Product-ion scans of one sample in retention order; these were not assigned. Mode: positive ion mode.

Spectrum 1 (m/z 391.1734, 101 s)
MZ, rel_int
75.0600, 3
113.0518, 6
168.0331, 6
168.1878, 3
179.1610, 8
181.0744, 4
183.1372, 5
215.0240, 3
221.0948, 6
227.1997, 9
233.0444, 17
233.0811, 100
233.1446, 3
234.0831, 9
251.0858, 12
316.0884, 5
327.1588, 9
361.2617, 8
389.2595, 5

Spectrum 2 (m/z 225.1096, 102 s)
MZ, rel_int
95.0498, 11
105.0025, 14
127.1147, 15
140.0452, 8
151.0864, 8
208.0931, 11
209.0775, 9
209.1549, 6
225.1078, 100

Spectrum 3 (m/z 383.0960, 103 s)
MZ, rel_int
88.0798, 82
140.0676, 63
177.1678, 48
183.1017, 38
211.0930, 53
213.1118, 53
214.0108, 12
225.1008, 75
226.1224, 34
280.1209, 47
283.0233, 42
325.1982, 26
331.2002, 14
332.2247, 48
343.2107, 28
354.1768, 27
355.1934, 42
356.1874, 30
381.1404, 100
381.2501, 32

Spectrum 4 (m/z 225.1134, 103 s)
MZ, rel_int
92.0559, 15
95.0495, 10
121.0287, 13
166.0878, 15
167.1087, 12
186.0069, 11
191.1853, 14
203.0149, 15
215.0176, 11
225.1116, 100

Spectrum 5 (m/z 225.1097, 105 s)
MZ, rel_int
97.0744, 15
111.0782, 12
162.9579, 4
167.0609, 13
181.0563, 11
182.0885, 19
193.0552, 13
207.1443, 20
213.9820, 32
225.1104, 100

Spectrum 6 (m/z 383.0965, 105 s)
MZ, rel_int
110.0505, 18
183.1011, 15
205.9685, 21
207.1017, 18
208.0963, 14
211.0544, 11
225.1065, 15
233.0626, 29
243.0449, 17
247.0571, 22
253.0720, 8
271.0594, 9
274.1091, 15
287.2289, 5
301.0668, 17
314.1682, 11
331.2162, 22
337.2044, 13
339.1500, 15
353.1979, 17
361.2591, 17
363.1964, 14
367.0864, 13
381.1267, 18
381.2274, 14
381.2550, 12
383.0992, 100

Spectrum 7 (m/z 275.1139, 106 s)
MZ, rel_int
111.0828, 100
141.9935, 26
148.1332, 26
160.0354, 50
217.0984, 63
223.0978, 24
228.1517, 46
229.0694, 64
273.0721, 43

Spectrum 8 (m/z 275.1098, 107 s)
MZ, rel_int
113.0026, 15
143.0676, 12
167.0384, 16
187.0431, 9
205.0117, 14
207.0607, 16
217.0950, 8
229.0711, 14
241.0999, 7
255.1914, 16
256.1547, 9
259.0608, 8
275.1091, 100

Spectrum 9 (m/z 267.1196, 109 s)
MZ, rel_int
111.1026, 100
121.0981, 93
123.1170, 57
125.0230, 66
139.0768, 15
151.1427, 51
166.9693, 21
196.9873, 86
211.0563, 38
215.0184, 69
249.0403, 53
261.0675, 56
265.0701, 57

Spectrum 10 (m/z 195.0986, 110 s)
MZ, rel_int
164.0136, 11
172.9727, 14
177.0920, 8
195.1026, 100

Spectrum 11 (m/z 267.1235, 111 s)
MZ, rel_int
83.9302, 5
136.0721, 23
199.0763, 12
207.0565, 10
215.0283, 18
229.2168, 7
238.0500, 10
248.2491, 19
249.1068, 9
249.1376, 12
265.0928, 25
265.1443, 16
267.1204, 100

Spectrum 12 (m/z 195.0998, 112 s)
MZ, rel_int
99.0809, 29
164.0377, 14
195.0966, 100

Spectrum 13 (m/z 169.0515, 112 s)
MZ, rel_int
101.0704, 7
109.0864, 18
141.0500, 23
150.0959, 23
151.0666, 43
169.0512, 100

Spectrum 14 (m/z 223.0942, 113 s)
MZ, rel_int
171.1176, 3
194.9680, 2
204.0663, 4
205.0670, 4
207.0915, 3
223.0934, 100

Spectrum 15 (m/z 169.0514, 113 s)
MZ, rel_int
109.0243, 4
126.0026, 22
141.0506, 20
141.0808, 7
169.0530, 100

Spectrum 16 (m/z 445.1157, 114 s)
MZ, rel_int
139.0433, 9
160.9852, 6
170.8115, 2
179.0554, 8
187.0742, 6
199.0832, 6
199.0992, 6
211.1007, 7
225.1103, 7
233.0022, 7
233.0824, 100
234.0819, 20
235.0991, 8
237.1224, 9
249.0455, 7
251.0919, 5
261.0990, 4
285.0720, 8
293.0078, 6
303.1919, 5
307.0271, 7
337.2490, 3
338.2699, 2
338.3549, 2
339.0330, 3
341.3505, 3
443.3264, 6
445.1201, 47

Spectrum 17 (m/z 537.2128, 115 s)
MZ, rel_int
165.0435, 2
188.0984, 2
199.1051, 2
223.0940, 8
224.0508, 3
225.1047, 14
233.0805, 4
249.1504, 2
251.0329, 2
273.0701, 2
273.0940, 2
278.0158, 2
279.2355, 2
310.0571, 4
313.0838, 2
325.1936, 2
333.3365, 2
335.1717, 2
336.2240, 2
337.1036, 100
337.1756, 3
338.1043, 30
365.1259, 3
365.2105, 4
366.1310, 2
373.1418, 2
417.0628, 2
500.9236, 2

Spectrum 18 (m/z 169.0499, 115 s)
MZ, rel_int
77.0790, 2
97.0675, 8
109.0308, 22
111.0365, 9
125.0960, 8
141.0161, 7
141.0528, 32
169.0528, 100

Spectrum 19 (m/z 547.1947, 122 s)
MZ, rel_int
139.0403, 2
161.0002, 2
210.9525, 2
225.9456, 2
231.0991, 3
233.0441, 2
233.0815, 19
234.0286, 3
234.0849, 4
239.0908, 3
241.9855, 3
262.1250, 2
289.0460, 3
291.0902, 2
299.1429, 3
336.9437, 2
337.1013, 100
338.1025, 12
339.0915, 6
365.1357, 2
366.1255, 2
367.1465, 2
370.1322, 2
373.1645, 2
480.1804, 2
526.9555, 3
544.1747, 2
545.2103, 2

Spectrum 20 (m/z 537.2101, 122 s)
MZ, rel_int
165.0448, 3
222.0799, 4
223.0942, 3
225.0216, 5
225.1051, 17
240.0412, 3
243.1326, 3
251.0850, 3
257.2692, 3
265.2137, 4
265.2668, 3
291.0851, 5
292.0924, 5
296.1140, 7
303.0905, 14
304.0947, 11
309.0894, 3
325.1957, 4
337.1046, 100
338.1074, 19
340.1194, 4
345.0654, 4
365.1103, 6
370.1067, 4
423.0458, 3
435.1366, 7
436.1284, 5
473.2776, 3

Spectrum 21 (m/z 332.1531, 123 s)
MZ, rel_int
95.0063, 6
105.0333, 16
118.0701, 7
137.0632, 6
148.9618, 5
149.0103, 13
149.0605, 100
150.0506, 7
150.0694, 5
167.0757, 10
168.0782, 6
169.0552, 7
170.0827, 5
188.0661, 8
189.0589, 4
189.0977, 4
195.1446, 7
215.0221, 5
235.0446, 6
237.2270, 5
265.2462, 4
275.1235, 5
283.0831, 6
313.0626, 5
315.0814, 8
315.1136, 12
328.1577, 4
330.1399, 4

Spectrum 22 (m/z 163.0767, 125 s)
MZ, rel_int
99.0757, 9
105.0350, 37
105.0657, 9
117.0720, 13
163.0776, 100

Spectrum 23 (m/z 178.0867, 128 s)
MZ, rel_int
89.0578, 12
99.0825, 33
132.0928, 44
147.0433, 50
160.0779, 100

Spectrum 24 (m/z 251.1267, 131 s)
MZ, rel_int
121.0420, 5
123.0513, 5
148.9850, 6
167.0722, 8
169.1205, 5
184.9636, 1
190.9644, 5
203.0776, 5
205.0851, 4
219.0257, 4
220.0779, 6
233.0354, 2
251.1248, 100

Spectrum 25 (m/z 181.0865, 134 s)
MZ, rel_int
94.0694, 10
95.0865, 6
99.0455, 7
123.0364, 11
135.0849, 7
141.9533, 9
141.9756, 7
157.0379, 12
157.9726, 5
158.9623, 5
160.9928, 10
163.0372, 8
163.0706, 14
164.0812, 8
181.0827, 100

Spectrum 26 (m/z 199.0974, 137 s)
MZ, rel_int
95.0476, 46
97.0669, 24
105.0318, 58
109.0978, 14
117.0747, 32
121.0667, 37
123.0496, 26
127.0801, 25
135.0575, 21
135.0841, 22
140.0500, 100
155.0137, 18
155.0417, 19
155.0658, 59
157.0086, 23
163.0631, 17
163.0802, 19
164.0845, 19
165.0795, 28
173.0756, 20
176.0265, 17
180.1479, 15
181.0547, 32
181.0869, 73
181.1120, 39
182.0844, 22
183.1046, 32
197.0215, 21

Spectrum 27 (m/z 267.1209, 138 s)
MZ, rel_int
81.0650, 87
160.0094, 44
166.0567, 49
183.1043, 48
185.0780, 72
195.1415, 68
209.0835, 63
217.0833, 57
219.0934, 30
220.1216, 63
221.1050, 61
227.2404, 54
233.1388, 67
235.0431, 58
246.0708, 76
248.1066, 57
248.1364, 51
249.0299, 47
249.2196, 47
250.0822, 56
251.1314, 47
265.1022, 100
265.2543, 46

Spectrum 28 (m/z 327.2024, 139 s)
MZ, rel_int
89.0497, 79
99.0477, 100
119.0475, 82
133.0456, 58
133.0869, 74
149.0259, 68
151.1069, 48
177.1083, 54
179.0654, 42
191.0748, 44
195.0746, 58
195.1021, 56
197.0488, 89
199.1056, 52
205.1290, 46
235.1233, 63
247.0065, 58
265.1485, 41
266.2566, 46
267.2374, 40
275.1562, 47
291.0417, 79
302.1110, 40
303.0789, 100
309.1299, 56
310.7119, 74
325.1503, 77
325.2173, 40

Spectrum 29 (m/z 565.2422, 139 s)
MZ, rel_int
140.0407, 3
155.0698, 3
167.0667, 7
171.0798, 4
173.0817, 3
215.0823, 3
216.0667, 2
221.1292, 4
231.0691, 3
243.1038, 2
249.1118, 3
250.9707, 3
251.1243, 100
252.1321, 8
253.0985, 3
253.1376, 2
257.1540, 2
280.0909, 3
281.0398, 3
283.1557, 3
303.0789, 5
337.1057, 12
338.0891, 5
365.1328, 12
385.1612, 4
386.4074, 3
387.2053, 2
563.1826, 3

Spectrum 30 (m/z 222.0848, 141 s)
MZ, rel_int
86.0592, 38
86.9719, 39
99.0440, 48
129.8426, 13
141.0951, 46
152.9164, 26
163.0721, 46
175.0830, 54
175.1169, 13
191.0604, 43
192.0455, 50
213.0772, 28
219.0600, 24
222.0827, 100

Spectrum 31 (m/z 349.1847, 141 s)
MZ, rel_int
97.0269, 64
111.0898, 74
128.9633, 84
129.0464, 68
131.0862, 78
153.0467, 69
163.0384, 57
181.0424, 59
185.0409, 62
185.0739, 63
185.0841, 67
189.1318, 90
207.0521, 48
213.0816, 77
225.0458, 54
225.0971, 72
239.1252, 100
253.0902, 69
256.0229, 52
285.0627, 80
290.1241, 68
299.0900, 47
309.1329, 48
315.0581, 54
331.1260, 70
333.1378, 72
333.1613, 60
347.1099, 73

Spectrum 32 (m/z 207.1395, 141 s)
MZ, rel_int
81.0445, 16
105.0386, 14
105.0588, 15
106.0297, 16
119.0938, 13
121.1007, 17
123.1094, 20
125.0996, 20
143.9993, 17
147.0861, 9
160.1891, 3
161.0962, 11
167.0816, 14
171.1065, 19
175.1227, 9
189.1178, 13
204.0535, 15
207.1411, 100

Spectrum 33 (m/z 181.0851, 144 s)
MZ, rel_int
93.0454, 12
97.9668, 9
106.0397, 12
110.0302, 10
127.0781, 12
135.1200, 14
136.8634, 6
141.9674, 20
143.9856, 7
159.9570, 19
159.9765, 15
163.0633, 22
163.0773, 27
163.1224, 21
163.1518, 16
164.9858, 10
171.0700, 11
181.0827, 100

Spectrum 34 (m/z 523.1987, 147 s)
MZ, rel_int
181.0395, 6
195.0830, 9
203.0951, 6
211.1037, 6
229.1306, 9
233.0808, 6
237.0710, 6
239.1439, 7
245.0439, 8
250.9050, 6
261.0788, 7
265.1029, 12
265.1364, 6
283.1163, 12
283.1579, 32
284.1590, 9
300.1418, 7
336.7856, 9
337.0462, 24
337.1020, 100
338.0628, 7
338.1083, 25
338.1570, 6
345.0984, 8
429.1593, 8
451.9735, 8
459.1581, 6
523.1979, 7

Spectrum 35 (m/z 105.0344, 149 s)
MZ, rel_int
105.0002, 18
105.0342, 100
105.0713, 13

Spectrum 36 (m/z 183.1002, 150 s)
MZ, rel_int
93.0721, 17
95.0863, 16
97.9666, 25
108.9497, 14
125.1002, 14
127.0778, 19
131.9736, 18
141.9927, 9
149.1030, 16
155.1045, 10
159.9465, 16
159.9743, 18
165.0721, 21
165.1233, 16
177.9797, 13
183.0991, 100

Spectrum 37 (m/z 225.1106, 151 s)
MZ, rel_int
95.0734, 7
98.1177, 8
99.0452, 15
105.0337, 4
109.0658, 2
119.0832, 9
121.1015, 3
123.0867, 14
139.0430, 8
143.0874, 12
143.1189, 8
149.0898, 10
155.0527, 8
162.0958, 17
167.0588, 5
171.1186, 8
175.0756, 9
177.0616, 6
179.1001, 7
179.1445, 21
183.0874, 9
198.0813, 7
207.0706, 6
207.1027, 13
207.1412, 15
225.1128, 100

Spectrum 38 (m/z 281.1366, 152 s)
MZ, rel_int
81.0471, 6
111.1186, 4
129.0506, 6
143.1095, 4
162.1323, 4
163.1502, 5
177.0952, 5
180.0067, 4
181.0932, 6
191.0267, 4
196.1370, 7
207.1086, 5
219.0973, 6
221.0828, 6
221.1327, 5
223.0892, 4
245.2208, 7
247.2218, 5
247.2463, 7
258.0212, 5
263.1321, 7
263.2066, 6
265.1014, 9
265.1430, 17
265.2542, 5
279.0842, 5
279.1328, 7
281.1364, 100

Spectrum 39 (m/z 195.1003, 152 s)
MZ, rel_int
105.0385, 69
131.9785, 78
135.0366, 94
163.0420, 66
165.0583, 100
170.0279, 48
177.0946, 87
179.1064, 67
190.9876, 75

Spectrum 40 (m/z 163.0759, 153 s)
MZ, rel_int
97.9630, 30
105.0321, 100
131.0499, 14

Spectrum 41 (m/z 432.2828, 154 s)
MZ, rel_int
89.0654, 6
133.0539, 7
133.0917, 9
154.1301, 3
166.0601, 3
167.0834, 4
177.0858, 6
177.1128, 6
178.1181, 3
185.1250, 5
223.0879, 4
233.0817, 11
239.1260, 3
261.1140, 6
267.0894, 3
309.2008, 5
359.1124, 4
359.1768, 3
361.0750, 5
395.1966, 4
397.2520, 8
415.0744, 3
415.1950, 19
415.2524, 100
416.1567, 5
416.2188, 5
416.2586, 29
417.2591, 11

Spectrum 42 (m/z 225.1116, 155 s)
MZ, rel_int
93.0574, 73
105.0713, 94
107.0756, 64
113.0561, 17
115.0265, 44
121.1053, 64
129.0501, 99
141.0912, 100
143.1151, 57
163.1139, 88
165.0890, 55
169.0716, 54
179.1439, 43
181.0453, 69
189.1437, 49
189.2294, 14
191.0748, 34

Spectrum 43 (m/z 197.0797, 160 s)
MZ, rel_int
95.0434, 75
111.0723, 63
140.0487, 100
161.1355, 61
179.0985, 91
179.1251, 78
181.0094, 44
181.0835, 20
181.2230, 27
186.9711, 95
187.0683, 31

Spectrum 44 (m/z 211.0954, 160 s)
MZ, rel_int
95.0873, 5
105.0357, 37
106.0367, 4
106.0594, 1
119.0360, 5
127.0757, 7
128.0430, 5
135.1093, 5
147.0669, 5
149.0604, 67
150.0642, 12
165.0872, 4
165.1269, 4
175.1107, 7
177.0933, 4
181.0508, 5
187.0208, 2
192.1279, 4
193.0687, 3
193.1094, 12
193.1615, 5
194.1280, 4
194.9139, 1
197.0108, 2
211.0931, 100

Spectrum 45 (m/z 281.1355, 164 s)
MZ, rel_int
93.0696, 10
121.0982, 11
122.0727, 11
123.0708, 9
126.9742, 12
135.0836, 10
135.1153, 17
136.0811, 12
140.1124, 15
149.0877, 10
151.1400, 11
154.1290, 11
161.0890, 12
165.0758, 12
169.0056, 14
205.0664, 12
217.0369, 10
219.1078, 9
221.1170, 18
237.1124, 9
262.1637, 9
263.0737, 18
264.1361, 15
265.1508, 14
265.2552, 11
279.1280, 29
279.2077, 9
281.1354, 100

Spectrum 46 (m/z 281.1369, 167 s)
MZ, rel_int
91.0477, 3
96.0902, 4
109.1002, 4
125.0964, 3
155.9426, 3
157.1025, 3
163.1481, 3
165.0772, 3
167.1440, 4
179.1045, 3
182.0765, 3
192.1010, 3
195.1736, 4
196.0705, 3
219.1246, 3
221.0864, 3
225.1248, 3
238.1102, 3
247.2190, 3
248.1851, 3
263.0894, 3
263.1312, 5
265.0916, 6
265.1367, 4
265.2356, 8
274.0405, 3
279.1118, 3
281.1370, 100

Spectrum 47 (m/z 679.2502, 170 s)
MZ, rel_int
181.0463, 4
229.0934, 3
236.0978, 2
237.0737, 2
249.1107, 2
275.1102, 2
323.0908, 2
335.1282, 4
337.1042, 35
338.1079, 9
339.1376, 2
344.1047, 2
351.1812, 3
362.1988, 2
363.1383, 2
363.1702, 2
365.1347, 100
366.1014, 3
366.1436, 20
367.1511, 3
374.1094, 2
377.2086, 3
395.1731, 2
423.1705, 2
448.2558, 2
455.0977, 2
500.1227, 2
614.1614, 2

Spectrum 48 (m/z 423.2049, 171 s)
MZ, rel_int
131.0551, 29
149.0470, 26
163.0594, 18
167.0705, 100
180.9798, 34
193.0806, 29
196.1781, 20
197.0819, 20
213.0902, 19
233.0804, 33
234.0697, 20
237.1155, 24
239.1124, 22
243.1073, 23
249.0579, 20
249.1115, 31
250.1066, 22
251.0858, 22
265.0575, 20
267.1160, 26
281.1969, 19
301.1022, 30
331.1156, 36
355.1514, 45
387.1696, 32
405.1871, 55
406.1890, 22
421.1971, 43

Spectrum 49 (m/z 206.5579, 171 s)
MZ, rel_int
96.9952, 61
105.0706, 71
108.0219, 55
109.1050, 75
117.0610, 71
147.0867, 79
149.0922, 74
151.0845, 100
159.1441, 68
165.0861, 77
189.1007, 81
192.0379, 58

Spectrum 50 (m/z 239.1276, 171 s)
MZ, rel_int
85.0889, 26
105.0126, 18
105.0361, 70
114.0681, 23
117.0920, 14
123.0766, 20
127.0725, 29
133.0816, 18
142.0271, 19
163.0475, 30
163.0742, 100
164.0807, 23
171.0264, 16
175.1068, 31
177.1234, 18
179.1127, 38
181.1129, 18
199.0665, 18
217.0272, 17
223.1319, 22

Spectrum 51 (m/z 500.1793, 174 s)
MZ, rel_int
97.0281, 7
153.0783, 9
181.0505, 100
199.0481, 9
235.0859, 7
237.0527, 9
239.2464, 8
241.1265, 8
253.0676, 9
253.1507, 9
261.1001, 8
267.1569, 9
269.0615, 8
276.1582, 8
281.1364, 10
285.1414, 8
289.0956, 8
291.1616, 9
310.1767, 12
325.0988, 12
337.1072, 15
339.1030, 10
343.0897, 32
343.1176, 13
344.0800, 18
347.2211, 11
372.0866, 11
431.2229, 8

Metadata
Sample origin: Homo sapiens
Mass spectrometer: maXis
Clinical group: deceased
Method: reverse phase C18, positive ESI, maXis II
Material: skin swab
Extract: 80% methanol
Treatment: decomposition of donor body outdoors
Title: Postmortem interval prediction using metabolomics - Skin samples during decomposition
